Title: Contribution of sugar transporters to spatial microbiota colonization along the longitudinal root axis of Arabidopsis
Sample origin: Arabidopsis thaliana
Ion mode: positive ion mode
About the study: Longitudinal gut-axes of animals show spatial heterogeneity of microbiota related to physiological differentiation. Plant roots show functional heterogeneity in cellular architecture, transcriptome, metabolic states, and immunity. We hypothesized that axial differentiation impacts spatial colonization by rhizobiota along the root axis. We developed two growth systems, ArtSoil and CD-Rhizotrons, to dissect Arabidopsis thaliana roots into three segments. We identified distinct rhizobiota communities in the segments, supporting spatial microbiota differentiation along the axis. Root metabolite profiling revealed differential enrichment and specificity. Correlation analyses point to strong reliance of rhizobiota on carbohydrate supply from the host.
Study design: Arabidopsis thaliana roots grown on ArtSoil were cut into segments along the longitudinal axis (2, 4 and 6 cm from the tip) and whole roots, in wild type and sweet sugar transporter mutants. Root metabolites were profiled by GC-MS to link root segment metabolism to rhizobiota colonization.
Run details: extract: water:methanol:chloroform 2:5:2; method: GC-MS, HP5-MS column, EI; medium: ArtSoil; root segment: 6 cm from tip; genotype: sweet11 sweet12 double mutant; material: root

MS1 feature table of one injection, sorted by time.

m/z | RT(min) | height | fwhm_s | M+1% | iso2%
191.0 | 17.92 | 6.7e3 | 2 | - | -
314.1 | 17.92 | 6.2e3 | 2 | - | -
204.1 | 17.92 | 6.1e3 | 2 | - | -
157.1 | 17.92 | 5.6e3 | 2 | - | -
161.0 | 17.92 | 4.8e3 | 2 | - | -
101.0 | 17.92 | 4.3e3 | 2 | - | -
203.1 | 17.92 | 3.5e3 | 2 | - | -
186.1 | 17.92 | 3.1e3 | 2 | - | -
230.1 | 17.92 | 2.9e3 | 2 | - | -
189.0 | 17.92 | 2.9e3 | 2 | - | -
89.0 | 17.92 | 2.8e3 | 2 | - | -
283.0 | 17.92 | 2.8e3 | 2 | 32 | -
472.1 | 17.92 | 2.7e3 | 1 | 46 | -
231.1 | 17.92 | 2.6e3 | 2 | - | -
407.2 | 17.92 | 2.3e3 | 1 | 26 | 22
192.9 | 17.92 | 2.2e3 | 2 | - | -
72.0 | 17.92 | 2.2e3 | 30 | - | -
205.1 | 17.92 | 2.9e3 | 2 | - | -
470.2 | 17.99 | 3.1e3 | 2 | 43 | 22
285.2 | 18.02 | 3.5e3 | 2 | 21 | -
417.2 | 18.02 | 3.1e3 | 2 | 32 | 21
205.1 | 18.02 | 2.8e3 | 3 | - | -
245.1 | 18.02 | 2.7e3 | 2 | - | -
299.1 | 18.05 | 9.3e3 | 2 | 25 | 14
387.1 | 18.05 | 7.3e3 | 2 | 36 | 20
315.0 | 18.05 | 3.3e3 | 3 | 33 | -
247.1 | 18.05 | 3.1e3 | 2 | 27 | -
357.1 | 18.05 | 2.5e3 | 2 | 34 | 20
292.1 | 18.17 | 3.8e3 | 2 | - | -
305.1 | 18.17 | 3.0e3 | 2 | - | -
375.1 | 18.17 | 2.0e3 | 2 | - | -
217.1 | 18.18 | 1.4e4 | 2 | - | -
204.1 | 18.18 | 9.7e3 | 2 | - | -
219.1 | 18.18 | 3.5e3 | 2 | 23 | -
239.2 | 18.20 | 9.5e3 | 2 | 27 | -
87.0 | 18.23 | 3.9e3 | 3 | - | -
386.0 | 18.23 | 2.1e3 | 2 | - | -
265.0 | 18.24 | 1.4e4 | 2 | - | -
145.0 | 18.24 | 7.8e3 | 2 | - | -
206.1 | 18.24 | 5.5e3 | 2 | - | -
535.0 | 18.24 | 5.1e3 | 2 | 49 | -
477.0 | 18.24 | 3.6e3 | 2 | 33 | -
250.9 | 18.24 | 3.4e3 | 2 | - | -
387.0 | 18.24 | 2.9e3 | 3 | - | -
150.0 | 18.24 | 2.7e3 | 2 | - | -
235.0 | 18.24 | 2.2e3 | 2 | - | -
325.0 | 18.24 | 1.7e4 | 2 | 34 | -
205.1 | 18.24 | 1.7e4 | 2 | - | -
399.0 | 18.24 | 1.2e4 | 2 | 37 | -
279.1 | 18.24 | 1.1e4 | 2 | - | -
133.0 | 18.24 | 1.1e4 | 2 | - | -
475.0 | 18.24 | 9.5e3 | 2 | 46 | -
433.1 | 18.24 | 9.5e3 | 2 | 29 | 12
339.0 | 18.24 | 9.5e3 | 2 | 32 | -
461.0 | 18.24 | 9.2e3 | 2 | 49 | 29
489.1 | 18.24 | 7.5e3 | 2 | 51 | -
117.0 | 18.24 | 6.6e3 | 3 | - | -
459.0 | 18.24 | 6.5e3 | 2 | 49 | -
193.0 | 18.24 | 6.2e3 | 2 | 19 | 15
413.0 | 18.24 | 5.5e3 | 2 | - | -
280.1 | 18.24 | 4.8e3 | 2 | - | -
266.0 | 18.24 | 4.6e3 | 2 | - | -
384.9 | 18.24 | 4.3e3 | 2 | - | -
219.1 | 18.24 | 4.1e3 | 3 | - | -
248.9 | 18.24 | 3.8e3 | 2 | - | -
353.1 | 18.24 | 3.6e3 | 2 | - | -
96.0 | 18.24 | 3.6e3 | 2 | - | -
487.1 | 18.24 | 3.4e3 | 2 | 52 | -
491.1 | 18.24 | 3.3e3 | 2 | 37 | 22
323.0 | 18.24 | 3.0e3 | 2 | - | -
285.0 | 18.24 | 3.0e3 | 2 | 21 | 12
533.0 | 18.24 | 2.9e3 | 2 | 50 | -
563.2 | 18.24 | 2.9e3 | 2 | 55 | -
414.0 | 18.24 | 2.6e3 | 2 | - | -
97.0 | 18.24 | 2.4e3 | 4 | - | -
382.9 | 18.24 | 2.2e3 | 2 | - | -
89.0 | 18.24 | 2.0e3 | 3 | - | -
189.0 | 18.24 | 3.6e3 | 2 | - | -
473.0 | 18.24 | 2.9e3 | 2 | - | -
163.0 | 18.24 | 2.3e3 | 2 | - | -
537.0 | 18.24 | 2.0e3 | 2 | 28 | 16
331.1 | 18.25 | 1.0e4 | 2 | 37 | 20
103.0 | 18.25 | 9.2e3 | 3 | 16 | -
319.1 | 18.25 | 6.5e3 | 2 | 33 | 19
259.1 | 18.25 | 6.0e3 | 2 | 26 | 15
421.2 | 18.25 | 4.9e3 | 2 | 37 | 23
305.1 | 18.25 | 3.8e3 | 2 | - | -
263.0 | 18.25 | 2.6e3 | 2 | - | -
307.1 | 18.25 | 6.2e3 | 2 | 29 | -
262.1 | 18.25 | 4.1e3 | 2 | - | -
169.0 | 18.25 | 2.5e3 | 2 | - | -
204.1 | 18.25 | 1.1e4 | 3 | - | -
299.0 | 18.27 | 4.7e3 | 4 | 27 | 23
117.0 | 18.36 | 5.8e3 | 2 | - | -
145.0 | 18.36 | 2.6e3 | 2 | - | -
132.0 | 18.37 | 3.4e3 | 2 | - | -
369.3 | 18.37 | 4.0e3 | 2 | 38 | -
404.2 | 18.38 | 2.2e3 | 1 | - | -
331.1 | 18.41 | 2.1e3 | 2 | - | -
307.1 | 18.42 | 2.3e3 | 2 | - | -
